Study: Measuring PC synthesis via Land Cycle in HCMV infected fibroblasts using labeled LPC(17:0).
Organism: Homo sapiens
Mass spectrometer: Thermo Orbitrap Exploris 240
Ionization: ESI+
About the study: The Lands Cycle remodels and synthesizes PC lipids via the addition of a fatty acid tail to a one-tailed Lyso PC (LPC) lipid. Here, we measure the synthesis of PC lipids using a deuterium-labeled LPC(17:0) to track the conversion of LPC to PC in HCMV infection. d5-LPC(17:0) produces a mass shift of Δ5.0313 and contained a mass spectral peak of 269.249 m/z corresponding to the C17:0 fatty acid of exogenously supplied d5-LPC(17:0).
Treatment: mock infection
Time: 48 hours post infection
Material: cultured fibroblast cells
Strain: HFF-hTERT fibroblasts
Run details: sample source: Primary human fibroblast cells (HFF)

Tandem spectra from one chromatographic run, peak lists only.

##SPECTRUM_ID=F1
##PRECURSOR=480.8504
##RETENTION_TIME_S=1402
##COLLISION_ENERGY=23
66.8686:1.000
70.2075:0.825
84.3206:0.929
91.3713:0.975
99.4299:0.919
108.4795:0.933
355.0086:0.887
END

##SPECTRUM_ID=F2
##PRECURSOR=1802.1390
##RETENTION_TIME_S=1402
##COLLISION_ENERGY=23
193.8715:0.708
333.6065:0.782
401.9711:0.686
461.0041:0.725
814.7963:0.860
1054.8563:0.796
1168.4888:0.737
1353.2686:0.940
1460.5433:0.842
1622.7064:1.000
END

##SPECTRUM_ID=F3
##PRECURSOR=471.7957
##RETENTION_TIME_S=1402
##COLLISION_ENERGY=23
147.0717:1.000
176.8337:0.924
361.7943:0.997
END

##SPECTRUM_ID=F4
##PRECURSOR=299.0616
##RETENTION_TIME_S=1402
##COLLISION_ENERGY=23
53.8921:0.875
65.0656:0.901
74.9966:0.924
112.9361:1.000
140.1418:0.891
END

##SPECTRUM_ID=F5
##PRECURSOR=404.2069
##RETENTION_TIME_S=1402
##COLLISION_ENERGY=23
50.1042:0.746
50.3495:0.842
62.3687:0.725
63.2768:0.776
85.8394:0.818
96.0588:1.000
111.3239:0.826
188.4252:0.733
196.4937:0.794
END

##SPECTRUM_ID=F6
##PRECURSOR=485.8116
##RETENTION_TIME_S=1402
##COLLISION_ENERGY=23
102.0601:0.926
106.0026:0.877
217.1928:0.897
233.2556:0.933
245.1929:0.862
333.7843:1.000
END

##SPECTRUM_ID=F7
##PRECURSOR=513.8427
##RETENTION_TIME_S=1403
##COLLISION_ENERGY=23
59.6036:0.814
62.1880:0.914
74.3262:0.861
98.6958:0.814
128.4565:0.829
128.7670:0.852
192.9126:0.839
338.6239:0.953
436.6713:0.906
462.1148:1.000
END

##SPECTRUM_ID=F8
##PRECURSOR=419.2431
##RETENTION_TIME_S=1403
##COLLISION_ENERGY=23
117.0801:0.833
129.9388:1.000
255.8790:0.772
350.8921:0.733
376.3231:0.819
END

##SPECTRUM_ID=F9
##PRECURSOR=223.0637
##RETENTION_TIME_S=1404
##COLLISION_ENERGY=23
49.9826:0.197
63.8962:0.200
95.0710:0.230
95.9317:0.203
223.0637:1.000
END

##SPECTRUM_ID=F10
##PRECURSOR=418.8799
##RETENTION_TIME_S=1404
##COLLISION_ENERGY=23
115.0971:0.689
121.8728:0.702
167.0338:0.743
171.9711:0.657
285.9490:0.817
350.8932:1.000
373.0102:0.869
END

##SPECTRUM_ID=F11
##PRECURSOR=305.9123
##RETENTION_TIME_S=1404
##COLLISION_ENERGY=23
51.2441:0.813
101.0614:0.754
103.7189:0.879
105.4252:1.000
111.8272:0.843
181.9848:0.830
185.6973:0.794
186.5632:0.937
245.5801:0.834
END

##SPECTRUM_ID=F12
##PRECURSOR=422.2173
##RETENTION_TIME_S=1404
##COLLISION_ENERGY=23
77.0787:0.846
77.9616:0.897
111.8662:0.844
141.9101:0.871
385.7014:1.000
END
